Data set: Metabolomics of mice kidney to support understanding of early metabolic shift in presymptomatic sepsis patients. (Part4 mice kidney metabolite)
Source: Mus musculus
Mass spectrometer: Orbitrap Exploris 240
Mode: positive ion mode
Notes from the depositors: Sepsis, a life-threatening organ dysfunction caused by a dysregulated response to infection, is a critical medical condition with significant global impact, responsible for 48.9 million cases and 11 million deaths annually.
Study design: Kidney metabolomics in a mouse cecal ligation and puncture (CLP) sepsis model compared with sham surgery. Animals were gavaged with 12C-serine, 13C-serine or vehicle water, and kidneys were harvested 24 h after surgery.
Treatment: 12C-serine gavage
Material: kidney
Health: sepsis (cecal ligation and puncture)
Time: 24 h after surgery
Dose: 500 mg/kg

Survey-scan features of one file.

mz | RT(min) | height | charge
301.187 | 4.80 | 7.6e5 | 2
264.144 | 4.80 | 6.1e5 | 1
427.230 | 4.80 | 5.8e5 | -
278.676 | 4.80 | 5.2e5 | -
388.173 | 4.81 | 1.6e6 | -
339.059 | 4.81 | 1.0e6 | 1
488.265 | 4.81 | 1.0e6 | 2
276.155 | 4.81 | 8.0e5 | -
359.240 | 4.81 | 6.8e5 | -
112.050 | 4.81 | 3.5e5 | -
340.198 | 4.81 | 3.2e5 | -
348.177 | 4.81 | 2.7e5 | -
337.713 | 4.82 | 9.7e5 | 2
407.207 | 4.82 | 6.2e5 | -
72.044 | 4.82 | 4.4e5 | -
229.155 | 4.82 | 4.3e5 | -
250.153 | 4.82 | 3.8e5 | -
290.135 | 4.82 | 3.2e5 | -
409.220 | 4.82 | 3.1e5 | -
637.347 | 4.82 | 2.8e5 | 2
414.906 | 4.82 | 2.4e5 | 3
279.137 | 4.83 | 3.2e5 | -
236.128 | 4.83 | 3.0e5 | 1
261.661 | 4.83 | 2.6e5 | -
430.739 | 4.83 | 2.5e5 | -
343.719 | 4.83 | 2.5e5 | -
264.101 | 4.84 | 5.4e5 | -
445.277 | 4.84 | 4.0e5 | -
156.138 | 4.84 | 3.5e5 | -
215.103 | 4.85 | 1.7e6 | -
260.149 | 4.85 | 8.3e5 | -
318.177 | 4.85 | 8.0e5 | -
416.262 | 4.85 | 7.3e5 | 1
311.124 | 4.85 | 7.3e5 | -
258.174 | 4.85 | 5.0e5 | 2
409.245 | 4.85 | 3.9e5 | -
388.219 | 4.85 | 3.8e5 | -
504.241 | 4.85 | 3.3e5 | -
228.087 | 4.85 | 3.2e5 | -
359.265 | 4.87 | 1.3e6 | 1
288.155 | 4.87 | 8.9e5 | -
117.959 | 4.87 | 8.8e5 | -
252.159 | 4.87 | 8.3e5 | 1
407.251 | 4.87 | 6.8e5 | 2
259.158 | 4.87 | 3.1e5 | -
345.213 | 4.88 | 8.3e5 | -
317.218 | 4.88 | 5.5e5 | -
260.160 | 4.88 | 4.4e5 | -
477.249 | 4.88 | 3.6e5 | -
333.682 | 4.88 | 3.2e5 | 2
227.100 | 4.88 | 2.9e5 | -
104.071 | 4.88 | 2.7e5 | -
279.101 | 4.88 | 2.6e5 | -
261.090 | 4.88 | 2.5e5 | -
171.113 | 4.88 | 2.5e5 | -
357.717 | 4.89 | 4.8e5 | 2
375.235 | 4.89 | 3.6e5 | -
172.133 | 4.89 | 2.8e5 | -
292.169 | 4.90 | 9.1e5 | -
292.420 | 4.90 | 5.4e5 | -
583.331 | 4.90 | 5.2e5 | 2
317.182 | 4.90 | 3.5e5 | -
293.674 | 4.90 | 3.3e5 | -
407.196 | 4.90 | 3.1e5 | -
304.187 | 4.90 | 2.8e5 | -
359.240 | 4.91 | 1.6e6 | 1
345.225 | 4.91 | 4.5e5 | 1
457.277 | 4.91 | 4.0e5 | -
337.191 | 4.91 | 3.7e5 | -
222.656 | 4.92 | 1.2e6 | 2
164.057 | 4.92 | 1.0e6 | -
113.035 | 4.92 | 6.3e5 | -
317.698 | 4.92 | 5.3e5 | -
165.041 | 4.92 | 5.3e5 | -
276.155 | 4.92 | 2.8e5 | -
212.135 | 4.92 | 2.7e5 | -
406.172 | 4.92 | 2.5e5 | -
251.064 | 4.94 | 1.3e6 | -
153.066 | 4.94 | 8.8e5 | -
321.664 | 4.94 | 6.4e5 | 2
439.725 | 4.94 | 3.9e5 | 2
642.321 | 4.94 | 3.2e5 | -
154.050 | 4.94 | 2.8e5 | -
356.745 | 4.95 | 1.6e6 | 2
270.156 | 4.95 | 1.2e6 | 2
398.204 | 4.95 | 8.9e5 | 1
430.241 | 4.95 | 7.8e5 | 1
262.165 | 4.95 | 7.3e5 | -
359.265 | 4.95 | 5.0e5 | -
487.262 | 4.95 | 3.5e5 | -
311.665 | 4.95 | 2.9e5 | -
291.672 | 4.95 | 2.8e5 | -
238.144 | 4.95 | 2.6e5 | -
323.133 | 4.96 | 6.3e5 | -
381.213 | 4.96 | 4.1e5 | -
389.203 | 4.96 | 2.6e5 | -
112.050 | 4.96 | 2.5e5 | -
301.151 | 4.97 | 1.3e6 | 1
264.144 | 4.97 | 5.7e5 | 1
231.134 | 4.97 | 5.5e5 | -
